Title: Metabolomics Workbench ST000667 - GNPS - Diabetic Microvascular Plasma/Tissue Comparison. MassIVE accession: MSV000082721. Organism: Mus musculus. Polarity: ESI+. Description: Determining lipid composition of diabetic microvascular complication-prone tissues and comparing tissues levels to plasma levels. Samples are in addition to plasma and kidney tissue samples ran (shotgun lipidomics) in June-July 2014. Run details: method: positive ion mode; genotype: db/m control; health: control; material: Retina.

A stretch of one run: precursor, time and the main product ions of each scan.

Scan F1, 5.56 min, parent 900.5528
[513.2346,1], [695.4980,1], [717.4824,19], [841.4749,18], [897.6570,1], [900.5477,100]

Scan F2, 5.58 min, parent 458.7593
[163.0144,2], [367.1944,100], [385.2085,3], [458.7600,26]

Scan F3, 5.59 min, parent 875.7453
[184.0702,78], [615.5199,18], [675.5309,32], [785.4243,21], [817.5502,42], [854.5709,100], [854.6000,7], [855.5498,43], [855.5771,25], [855.5967,22]

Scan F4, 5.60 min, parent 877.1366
[184.0761,13], [599.5045,100], [693.4813,3], [804.5444,11]

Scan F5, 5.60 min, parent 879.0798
[125.0004,5], [184.0739,100], [875.7447,6]

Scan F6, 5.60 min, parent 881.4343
[125.0002,3], [184.0740,100], [185.0766,27], [186.0768,18], [695.4991,4], [696.5057,26]

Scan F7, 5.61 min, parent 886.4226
[415.3164,3], [625.5235,4], [626.5175,12], [699.5302,5], [700.5284,8], [701.5466,100], [869.3561,5], [878.5786,8], [886.4236,5]

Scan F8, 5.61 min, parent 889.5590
[184.0736,13], [550.3273,4], [704.5560,2], [717.4828,17], [831.5695,4], [841.4741,16], [878.5663,100], [879.5727,7], [880.5670,8], [881.5763,7], [882.5831,4], [889.5550,11]

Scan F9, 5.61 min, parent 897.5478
[184.0754,6], [531.4899,3], [550.3237,20], [695.5129,7], [733.4272,6], [857.4566,2], [878.5656,16], [879.5416,4], [879.5817,13], [880.5682,15], [880.6009,5], [881.5643,6], [881.6224,3], [897.5392,100]

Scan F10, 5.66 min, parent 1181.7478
[530.5308,7], [548.5392,51], [566.5416,8], [566.5674,5], [710.5920,33], [728.6072,26], [872.6470,18], [876.5424,7], [890.6644,9], [1061.4270,6], [1121.4851,5], [1137.4382,6], [1163.7346,46], [1181.7515,100]

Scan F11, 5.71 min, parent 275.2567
[79.0591,5], [113.9519,28], [154.9771,100], [217.0170,62], [217.0292,16], [256.9645,51], [257.2516,26], [258.0638,17]

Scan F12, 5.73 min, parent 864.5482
[184.0733,12], [695.4982,33], [805.5523,8], [806.5573,100], [864.5521,43]

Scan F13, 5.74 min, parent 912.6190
[184.0733,9], [726.5547,3], [727.5563,30], [854.5679,100]

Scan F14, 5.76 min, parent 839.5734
[184.0729,2], [696.5047,20], [697.5078,23], [698.5109,100], [781.5547,16]

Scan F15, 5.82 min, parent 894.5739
[695.5010,92], [834.5014,5], [836.5153,99], [894.5700,100]

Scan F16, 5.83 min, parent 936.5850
[184.0739,5], [548.5208,3], [751.5608,100], [878.5691,52]

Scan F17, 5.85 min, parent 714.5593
[184.0733,41], [542.4907,22], [573.4865,62], [599.4961,3], [666.4798,42], [703.5698,100], [706.5450,2], [707.5435,2], [714.5509,19]

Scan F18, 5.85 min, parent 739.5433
[311.2571,5], [312.2609,5], [545.5022,61], [597.4854,8], [598.4893,100]

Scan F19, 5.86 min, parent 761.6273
[184.0730,29], [703.5716,100], [761.6230,12]

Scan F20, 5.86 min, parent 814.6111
[184.0731,5], [385.2718,2], [386.2748,4], [671.5001,7], [672.5040,14], [673.5076,100], [756.5480,39]

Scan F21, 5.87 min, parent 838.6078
[184.0726,6], [652.5370,2], [653.5395,13], [696.5006,3], [697.5136,100], [780.5486,51]

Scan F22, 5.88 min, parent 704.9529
[86.0980,2], [125.0006,5], [184.0739,100], [185.0770,31], [686.5668,7], [702.3201,3]

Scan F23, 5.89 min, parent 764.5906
[184.0737,18], [706.5356,100], [764.5886,16]

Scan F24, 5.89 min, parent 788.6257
[184.0737,10], [647.5012,100], [730.5372,4], [788.6202,17]

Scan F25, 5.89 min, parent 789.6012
[184.0734,7], [647.5007,10], [648.5056,100], [731.5393,2]

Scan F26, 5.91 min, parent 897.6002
[184.0736,20], [698.5195,12], [703.5723,100], [839.5390,13], [897.5976,33]

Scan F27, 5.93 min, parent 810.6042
[184.0739,8], [339.2914,4], [341.3077,4], [361.2720,2], [623.4999,2], [625.5180,100], [637.5170,5], [669.4858,12], [695.5322,3], [728.5034,5], [767.4747,5], [793.5055,4], [807.9738,2], [810.5923,53]

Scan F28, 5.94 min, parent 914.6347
[184.0742,6], [341.1338,4], [395.2383,4], [555.1697,3], [633.2122,10], [673.2480,10], [713.2724,3], [727.5632,9], [728.5699,15], [729.5724,100], [751.2910,12], [791.3229,11], [856.5820,68], [869.3721,73]

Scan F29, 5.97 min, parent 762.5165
[577.5172,100], [621.4835,66], [762.5167,98]

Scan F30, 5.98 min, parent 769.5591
[184.0748,3], [340.2894,3], [341.2968,3], [362.2805,2], [577.5207,29], [578.5233,40], [579.5220,30], [580.5255,100], [626.5132,4], [752.2927,2], [752.5502,9], [769.5570,25]

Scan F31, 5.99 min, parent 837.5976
[651.5333,21], [652.5352,100]

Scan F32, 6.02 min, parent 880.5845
[184.0738,13], [603.5320,10], [695.5013,13], [793.4756,1], [822.6026,1], [863.5586,1], [877.7446,1], [880.5814,100]

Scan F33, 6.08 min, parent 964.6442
[184.0727,7], [806.5680,3], [807.5606,2], [904.5322,22], [906.5971,100], [964.6459,20]

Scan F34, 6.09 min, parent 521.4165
[153.0576,7], [163.0392,19], [181.0518,40], [195.0341,10], [199.0548,15], [213.0761,10], [405.3325,9], [415.3168,27], [433.3340,57], [433.3640,16], [435.0255,12], [465.3569,100], [465.3753,16], [521.4165,42]

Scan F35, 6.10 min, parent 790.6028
[184.0732,15], [369.3518,6], [605.5410,2], [649.5167,7], [732.5543,100], [790.6031,14]

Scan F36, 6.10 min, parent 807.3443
[86.0979,3], [125.0003,6], [184.0737,100], [185.0765,11], [804.9807,3]

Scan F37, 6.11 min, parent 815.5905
[184.0737,9], [630.5445,4], [673.5189,9], [674.5221,100], [806.5687,35], [807.5714,27]

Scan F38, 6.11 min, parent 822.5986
[184.0740,24], [623.4985,2], [637.5133,3], [674.5186,7], [764.4997,1], [764.5570,49], [806.5832,3], [807.5528,3], [816.5764,1], [822.5975,100]

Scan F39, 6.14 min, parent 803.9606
[184.0731,51], [185.0768,4], [651.5407,2], [733.5464,2], [758.5724,4], [782.5667,96], [783.5721,100], [784.5539,2], [784.5842,8]

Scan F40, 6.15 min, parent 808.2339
[86.0981,2], [125.0004,4], [184.0741,100], [185.0768,16], [804.9847,3]

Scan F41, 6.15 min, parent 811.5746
[184.0744,9], [185.0742,5], [186.0798,6], [187.0806,2], [188.0824,1], [577.5462,1], [626.5186,13], [626.5543,2], [627.5434,2], [713.4590,2], [782.5691,7], [806.5676,5], [807.5469,2], [811.5861,100]

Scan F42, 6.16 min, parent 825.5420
[184.0732,8], [367.1832,3], [478.3281,5], [526.2878,3], [547.5244,3], [550.3284,11], [623.4998,8], [652.5341,5], [697.4290,8], [767.5692,3], [782.5536,4], [783.5787,4], [807.5687,4], [825.5428,100]

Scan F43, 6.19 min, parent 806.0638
[146.9811,3], [184.0728,100], [496.3395,3], [600.5072,5], [621.4840,9], [622.4854,48], [745.4754,5], [746.4818,42], [758.5618,5], [759.5676,9], [760.5738,10], [761.5862,6], [782.5619,18], [804.5540,9]

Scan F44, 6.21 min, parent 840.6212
[184.0737,12], [655.5551,4], [782.5681,100], [840.6193,14]

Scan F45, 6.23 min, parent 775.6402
[184.0733,25], [239.2382,2], [313.2708,3], [385.2738,4], [387.2729,4], [623.4986,36], [717.5889,100], [720.6025,3], [758.5688,7], [759.5790,3], [764.5179,4], [775.6301,7]

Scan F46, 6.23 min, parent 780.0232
[124.9987,2], [184.0727,66], [185.0749,7], [597.4786,3], [624.5060,6], [720.5556,6], [721.4785,4], [721.5565,100], [758.5662,83], [759.5707,86], [760.5709,21]

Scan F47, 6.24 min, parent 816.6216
[184.0733,14], [627.5328,2], [758.5668,100], [816.6193,14]

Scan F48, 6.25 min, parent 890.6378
[184.0731,10], [832.5826,100], [890.6380,14]

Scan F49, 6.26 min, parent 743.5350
[86.1004,1], [146.9819,3], [184.0764,11], [185.0748,1], [186.0794,1], [538.4829,4], [547.5110,2], [548.5303,3], [549.5269,12], [549.5555,3], [560.4733,9], [628.5329,5], [684.4706,10], [743.5432,100]

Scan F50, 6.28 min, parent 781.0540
[146.9825,12], [184.0752,36], [575.5051,29], [591.5374,100], [597.4839,91], [623.4803,11], [624.5176,12], [625.5125,18], [721.4633,34], [721.4864,37], [722.5547,67], [758.5717,10], [759.5790,19], [760.5809,18]

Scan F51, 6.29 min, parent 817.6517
[184.0738,13], [676.5378,2], [758.5660,8], [759.5717,100], [808.5842,5], [809.5858,4]

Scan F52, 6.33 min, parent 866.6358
[184.0737,11], [808.5829,100], [866.6360,15]

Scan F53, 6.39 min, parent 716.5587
[184.0731,31], [575.5012,73], [716.5491,100]

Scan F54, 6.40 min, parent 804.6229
[184.0729,13], [649.5193,5], [746.5659,100], [804.6184,19]

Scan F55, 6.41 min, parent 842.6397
[184.0732,12], [701.5369,2], [784.5823,100], [842.6320,16]

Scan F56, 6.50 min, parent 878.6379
[184.0737,46], [478.3173,6], [601.5264,5], [725.5506,29], [725.5708,4], [734.5666,9], [735.5500,9], [791.4910,11], [791.5213,5], [818.5430,9], [818.6082,6], [820.5894,100], [836.5845,5], [878.6310,16]

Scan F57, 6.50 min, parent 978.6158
[184.0717,8], [734.5379,2], [734.5685,11], [735.5615,3], [737.5953,3], [756.5604,2], [784.5792,100], [978.6208,14]

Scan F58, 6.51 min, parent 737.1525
[86.0977,2], [125.0000,5], [184.0738,100], [185.0767,33], [186.0779,15]

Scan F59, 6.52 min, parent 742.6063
[184.0734,33], [601.5174,100], [734.5646,15]

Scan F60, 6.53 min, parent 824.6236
[184.0728,20], [625.5087,2], [639.5712,4], [676.5363,2], [766.5697,100], [824.6122,36]

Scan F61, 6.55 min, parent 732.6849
[124.9998,3], [184.0738,100], [185.0764,19], [714.5977,5]

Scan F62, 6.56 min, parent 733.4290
[86.0994,2], [124.9999,3], [184.0730,100], [185.0755,19], [186.0736,4], [714.5919,3]

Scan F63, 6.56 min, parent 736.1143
[86.0981,3], [125.0004,7], [184.0735,100], [185.0762,30], [733.2089,4]

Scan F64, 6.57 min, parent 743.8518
[184.0736,39], [185.0757,5], [602.5206,13], [734.5671,100], [735.5703,97]

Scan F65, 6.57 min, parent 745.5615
[184.0731,31], [185.0740,2], [551.4982,5], [573.4864,9], [604.5200,2], [697.4730,17], [734.5671,100], [735.5709,9], [736.5748,9], [737.5786,9], [738.5685,3]

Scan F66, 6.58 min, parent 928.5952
[184.0730,12], [734.5670,100], [928.5954,23]

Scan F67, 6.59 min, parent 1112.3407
[184.0726,8], [573.4919,3], [697.4693,2], [697.4938,2], [734.5670,84], [735.5663,5], [736.5842,2], [740.5756,3], [756.5457,100], [757.5498,4], [1112.3389,22]

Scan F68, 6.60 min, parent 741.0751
[184.0741,8], [551.5041,60], [599.5091,100]

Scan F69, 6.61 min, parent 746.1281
[146.9827,5], [184.0733,56], [185.0762,6], [265.2646,7], [565.5339,5], [573.4893,9], [574.4849,7], [604.5269,5], [697.4748,14], [698.4921,16], [727.5711,8], [734.5653,100], [735.5693,68], [735.6356,4]

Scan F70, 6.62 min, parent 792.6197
[184.0739,36], [607.5579,3], [651.5337,33], [734.5692,100]

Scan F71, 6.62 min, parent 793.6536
[184.0737,40], [185.0766,5], [651.5370,3], [652.5370,40], [734.5710,10], [735.5724,100], [760.5859,3]

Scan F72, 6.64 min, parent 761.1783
[86.0979,5], [125.0003,12], [184.0734,100], [184.9626,5], [185.0746,4], [496.3379,3], [758.1456,7]

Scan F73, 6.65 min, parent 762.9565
[86.0978,3], [125.0002,8], [184.0734,100], [185.0761,54], [186.0778,29], [760.1436,11]

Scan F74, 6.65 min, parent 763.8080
[124.9998,3], [184.0735,100], [185.0763,48], [186.0777,35], [187.0803,5], [761.1425,6]

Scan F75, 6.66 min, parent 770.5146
[184.0731,26], [185.0768,4], [760.5839,59], [761.5878,100], [762.5908,61], [763.5939,4]

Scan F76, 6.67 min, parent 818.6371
[184.0730,15], [760.5823,100], [818.6337,15]

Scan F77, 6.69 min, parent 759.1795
[86.0972,3], [124.9974,3], [184.0723,100], [185.0743,17], [757.5639,6]

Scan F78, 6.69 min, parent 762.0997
[86.0974,3], [124.9995,7], [184.0727,100], [185.0755,27], [759.1376,5]

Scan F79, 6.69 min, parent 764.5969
[184.0723,14], [185.0754,7], [186.0770,7], [187.0788,2], [579.5320,12], [623.5042,2], [761.5809,1], [764.5951,100]

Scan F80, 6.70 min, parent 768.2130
[184.0735,64], [341.3046,6], [528.3557,4], [579.5223,5], [626.4937,3], [626.5191,30], [626.5449,4], [627.5312,100], [758.5873,3], [760.5768,4]

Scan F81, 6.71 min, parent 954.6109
[184.0725,11], [760.5830,100], [834.5959,6], [954.6115,21]

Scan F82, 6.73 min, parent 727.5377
[361.2742,6], [362.2772,14], [363.2812,13], [364.2783,11], [365.2629,8], [366.2666,7], [367.2685,3], [486.2916,1], [487.2924,1], [584.5092,2], [585.5129,3], [586.5195,15], [709.5223,2], [727.5342,100]

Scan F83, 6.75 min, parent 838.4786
[125.0001,4], [184.0730,100], [185.0761,35], [186.0778,27], [187.0802,4], [652.5423,5], [653.5437,34], [834.5964,5], [835.5968,4]

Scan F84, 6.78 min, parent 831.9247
[184.0731,53], [185.0762,4], [786.5757,2], [810.5958,94], [811.5960,100]

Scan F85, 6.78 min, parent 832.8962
[146.9827,4], [184.0738,20], [627.5327,10], [649.5147,99], [773.5060,100], [774.5968,5], [786.6047,8], [787.5974,9], [797.5090,3], [808.5760,15], [810.5944,13], [811.6009,30], [812.6000,30], [813.6122,7]

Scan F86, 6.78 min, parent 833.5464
[184.0733,30], [649.5185,38], [650.5142,100], [673.5081,8], [773.5076,30], [774.5059,99], [786.5815,8], [797.5023,8], [808.5789,16], [809.5836,19], [810.5959,46], [811.6186,9], [812.5974,10], [830.9130,18]

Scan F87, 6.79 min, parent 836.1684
[86.0981,2], [125.0004,4], [184.0740,100], [185.0764,16], [832.9197,2]

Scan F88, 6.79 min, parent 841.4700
[184.0759,10], [654.5287,3], [655.5486,5], [655.5709,10], [656.5659,100], [813.6061,10], [835.5822,9], [835.6199,11], [836.5948,6]

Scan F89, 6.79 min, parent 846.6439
[184.0726,12], [185.0757,2], [787.6021,13], [788.6035,100], [834.5924,3], [835.5984,4], [836.6081,3], [846.6545,14]

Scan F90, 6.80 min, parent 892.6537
[184.0738,10], [834.5979,100], [892.6526,14]

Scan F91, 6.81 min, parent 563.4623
[153.0527,5], [209.1169,13], [219.1692,7], [237.1120,13], [265.1712,14], [489.3731,19], [507.3976,14], [531.4588,12], [545.4565,43], [563.4623,100]
